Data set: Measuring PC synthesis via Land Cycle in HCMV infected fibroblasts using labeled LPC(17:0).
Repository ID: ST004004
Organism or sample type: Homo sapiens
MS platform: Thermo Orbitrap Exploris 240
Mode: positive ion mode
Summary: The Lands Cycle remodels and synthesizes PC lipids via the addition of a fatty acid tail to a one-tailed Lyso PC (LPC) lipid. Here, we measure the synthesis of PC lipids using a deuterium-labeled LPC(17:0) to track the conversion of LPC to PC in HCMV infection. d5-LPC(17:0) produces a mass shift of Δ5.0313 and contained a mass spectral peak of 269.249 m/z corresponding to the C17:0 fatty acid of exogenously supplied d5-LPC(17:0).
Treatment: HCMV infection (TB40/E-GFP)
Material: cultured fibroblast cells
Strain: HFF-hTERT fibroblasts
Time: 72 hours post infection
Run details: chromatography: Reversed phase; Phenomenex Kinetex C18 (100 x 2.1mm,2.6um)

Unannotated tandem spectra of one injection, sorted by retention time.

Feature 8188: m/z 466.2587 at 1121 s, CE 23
202.0777:100 381.1674:33 107.9669:32 59.0639:16 156.1112:16 202.1675:16 52.9066:15 279.2921:15

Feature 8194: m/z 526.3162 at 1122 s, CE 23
441.2249:100 107.9670:17 327.2006:11 89.0599:9 420.2119:8 140.9706:6 194.0841:6 287.9314:5 263.8969:5 431.1544:5 374.8588:5 450.8640:5 222.1838:5 57.0301:5

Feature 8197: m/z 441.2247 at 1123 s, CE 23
441.2245:100 202.0779:2

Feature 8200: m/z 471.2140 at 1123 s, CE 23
471.2141:100 202.0779:8 237.1328:3 405.3221:2 131.0075:2 90.9525:2 203.0840:1 372.3241:1 374.7875:1 75.9350:1 320.0961:1 378.1263:1 92.0177:1

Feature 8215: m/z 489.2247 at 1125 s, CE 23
489.2244:100 433.2498:1 377.1874:1 228.9671:1

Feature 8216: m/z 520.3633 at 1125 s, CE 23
228.9705:100 228.9580:76 416.7843:60 491.3363:56 84.1168:53 164.8557:51 199.0572:50 102.0438:50 97.9011:50 342.0159:46

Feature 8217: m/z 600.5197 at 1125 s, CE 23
228.9654:100 527.0648:64 89.0600:62 415.2557:60 463.7045:58 129.0730:54 100.1378:53 269.7269:51 244.7529:50 516.1235:47

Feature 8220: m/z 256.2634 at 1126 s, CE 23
256.2633:100

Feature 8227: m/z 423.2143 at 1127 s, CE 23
423.2139:100 228.9644:1 133.0858:1 413.0485:1 346.8614:1 114.0848:1 119.9375:1

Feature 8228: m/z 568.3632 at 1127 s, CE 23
483.2714:100 228.9661:29 81.4515:12 417.6206:12 369.4667:12 238.4297:11 109.2580:11 87.1274:11 92.6424:10

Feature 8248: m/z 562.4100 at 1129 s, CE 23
202.0890:100 494.1362:65 210.8382:57 482.1347:56 190.1024:55 355.0925:53 148.0169:51 334.0578:49 391.0685:46 377.0589:45 161.9539:44

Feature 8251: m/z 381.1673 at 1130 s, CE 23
381.1671:100 228.9697:1

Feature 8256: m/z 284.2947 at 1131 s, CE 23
284.2946:100

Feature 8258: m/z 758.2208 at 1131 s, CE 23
299.0615:100 429.0882:70 503.1066:59 355.0702:54 281.0510:51 415.0375:49 359.0281:47 184.0734:40 239.0951:20 221.0847:15 341.0181:14 167.0557:14 228.9641:12 149.0450:11 225.0430:11 758.2182:8 295.1026:8 369.1231:7 725.0483:5 345.3610:5 475.0063:5 98.8962:4

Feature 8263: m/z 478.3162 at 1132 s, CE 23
220.7858:100 332.8864:83 327.2081:75 131.0043:68

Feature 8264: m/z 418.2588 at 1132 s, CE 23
228.9614:100 331.0425:57

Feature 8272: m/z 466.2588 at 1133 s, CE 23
381.1663:100 455.0600:64 99.8674:63 146.9338:63 112.8842:63 107.9665:61 392.9982:60 434.7399:54

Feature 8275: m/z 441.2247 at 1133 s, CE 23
441.2242:100 228.9691:1

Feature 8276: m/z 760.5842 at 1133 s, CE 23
299.0619:100 505.1053:71 431.0876:67 184.0737:66 301.0594:55 355.0702:53 300.0636:52 281.0513:51 429.0889:46 504.1075:45 417.0352:42 675.5526:39 430.0897:37 416.0355:36 357.0684:30 415.0374:29 506.1088:29 228.9707:25 361.0290:24 228.9580:23 282.0502:22 149.0448:20 360.0303:20 221.0846:20 283.0490:20 222.0843:18 503.1073:18 118.1429:18

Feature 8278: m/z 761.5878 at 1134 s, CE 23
299.0615:100 301.0586:75 184.0741:74 506.1079:53 300.0642:51 356.0723:49 359.0308:44 281.0511:41 166.9825:39 104.0242:37 302.0597:35 383.3335:34 369.8584:32 417.1275:31

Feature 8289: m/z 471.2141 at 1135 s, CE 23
471.2140:100 228.9686:4 405.3215:4 237.1339:2 438.9754:1 88.0329:1 148.0469:1 392.6582:1 71.9973:1 55.0277:1 77.0925:1 263.1340:1

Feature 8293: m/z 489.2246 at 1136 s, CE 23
489.2240:100 433.2499:1 377.1872:1 228.9666:1

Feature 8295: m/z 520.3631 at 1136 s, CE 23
228.9668:100 133.9426:40 352.3601:39 478.8142:37 512.9490:35 230.7547:35 394.2586:34

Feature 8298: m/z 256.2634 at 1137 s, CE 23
256.2633:100

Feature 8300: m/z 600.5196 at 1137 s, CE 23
202.0778:100 228.9665:41 89.0598:24 451.7408:21 210.9350:19 371.2279:19 336.3164:18 185.1309:18 494.8808:17 140.9194:17 475.5294:16 461.9973:16 134.1577:16

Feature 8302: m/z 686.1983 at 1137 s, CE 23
431.0867:100 202.0777:44 430.0891:42 357.0682:34 429.0909:34 355.0700:29 361.0276:25 359.0292:24 221.0847:21 686.1979:19 343.0173:16 239.0956:13 215.7508:11 225.0431:10 356.0715:9 682.2664:8 137.0947:8 405.0450:8 285.2048:8 297.0981:7 73.0468:7 575.0253:7

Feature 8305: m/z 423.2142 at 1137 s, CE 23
423.2140:100 202.0780:3 228.9627:1 80.0530:1 64.9963:1 52.0040:1 316.1366:1 148.1208:1 116.0201:1

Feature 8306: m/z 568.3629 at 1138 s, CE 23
483.2727:100 202.0774:58 228.9715:35 228.9562:18 70.9389:12 203.0827:12 92.9304:12 83.0088:11 472.7554:10

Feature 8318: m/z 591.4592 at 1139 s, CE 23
591.4585:100 228.9636:1

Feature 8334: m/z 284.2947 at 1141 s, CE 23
284.2944:100

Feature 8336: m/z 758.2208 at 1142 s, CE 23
299.0615:100 503.1068:66 429.0881:57 355.0698:52 415.0363:48 281.0515:47 359.0279:43 221.0842:24 228.9645:14 341.0191:12 239.0952:11 149.0453:11 758.2193:10 225.0430:10 295.1030:6 129.8988:5 382.3092:5

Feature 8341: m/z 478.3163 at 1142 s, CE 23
253.0771:100 228.9696:100 274.8106:99 69.9611:84 201.8603:83 61.0241:80

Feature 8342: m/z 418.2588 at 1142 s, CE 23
228.9639:100 418.2570:63 188.1295:32 274.7130:30 372.7617:30 149.9922:30 160.0442:27

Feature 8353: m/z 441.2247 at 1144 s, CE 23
441.2243:100 202.0657:1

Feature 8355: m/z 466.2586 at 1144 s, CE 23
228.9710:100 381.1678:91 228.9582:47 87.0793:40 193.0539:39 64.0534:34

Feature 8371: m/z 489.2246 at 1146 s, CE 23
489.2245:100 377.1880:1 433.2503:1 202.0658:1 228.9662:1

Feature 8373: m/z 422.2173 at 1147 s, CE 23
228.9714:100 228.9600:86 192.1964:68 179.8486:67 199.0324:67 134.1260:65 205.0833:63 304.2467:55

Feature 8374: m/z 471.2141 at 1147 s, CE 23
471.2141:100 310.0965:1 155.1933:1

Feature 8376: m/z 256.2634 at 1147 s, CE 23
256.2632:100

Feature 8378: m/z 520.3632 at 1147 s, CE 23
228.9661:100 121.8830:47 103.0908:42 338.8552:41

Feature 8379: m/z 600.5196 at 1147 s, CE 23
228.9662:100 67.9155:59 89.0596:51 189.9017:50 78.0172:48 566.4131:45

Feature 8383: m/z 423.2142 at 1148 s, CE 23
423.2140:100 228.9672:2 89.0596:1 99.8994:1 94.9044:1 211.0931:1 77.9576:1

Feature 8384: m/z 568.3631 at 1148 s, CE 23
483.2712:100 228.9678:23 373.1620:11 188.8828:11 151.8350:10 471.1390:10 96.0341:9

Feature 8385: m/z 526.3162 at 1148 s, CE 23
441.2242:100 327.2005:15 107.9670:12 228.9595:8 228.9723:6 160.1147:6 424.7172:6 116.9187:6 265.3103:6 276.1491:5

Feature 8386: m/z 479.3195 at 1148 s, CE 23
203.0704:100 94.1149:92 63.9351:91 206.8674:86 161.2008:83 76.0673:82 134.0392:80

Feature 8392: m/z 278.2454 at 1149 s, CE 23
278.2457:100 194.6628:15 70.6446:15 124.6303:15 62.8811:14 85.8354:14 53.2521:13

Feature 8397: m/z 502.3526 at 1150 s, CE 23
415.0353:100 299.0619:89 228.9585:87 502.3529:71 281.0502:69 228.9709:59 477.2122:45 111.9123:43 226.1164:42 168.1206:42 177.9991:41 137.9891:40 56.0446:40 233.9780:40 133.0619:38

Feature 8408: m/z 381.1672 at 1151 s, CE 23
381.1672:100 381.2977:8 380.3533:3 381.3540:2

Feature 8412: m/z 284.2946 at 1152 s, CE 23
284.2946:100 202.0773:1

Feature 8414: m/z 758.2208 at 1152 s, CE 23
299.0619:100 503.1070:60 415.0370:59 429.0894:57 281.0511:52 359.0284:47 355.0700:44 202.0777:39 221.0850:29 239.0953:21 341.0188:20 149.0455:18 225.0432:12 758.2227:11 295.1032:11 167.0558:9 228.9716:9 369.1227:8 590.9803:6 747.3838:6 646.1643:6 476.9649:6 277.8539:5 124.8587:5 233.9508:5 170.0947:5 216.8517:5

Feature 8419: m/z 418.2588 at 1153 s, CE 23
202.0779:100 228.9653:39 418.2592:27 141.1635:19 223.2590:17 415.0957:17 69.0117:16 255.8994:15
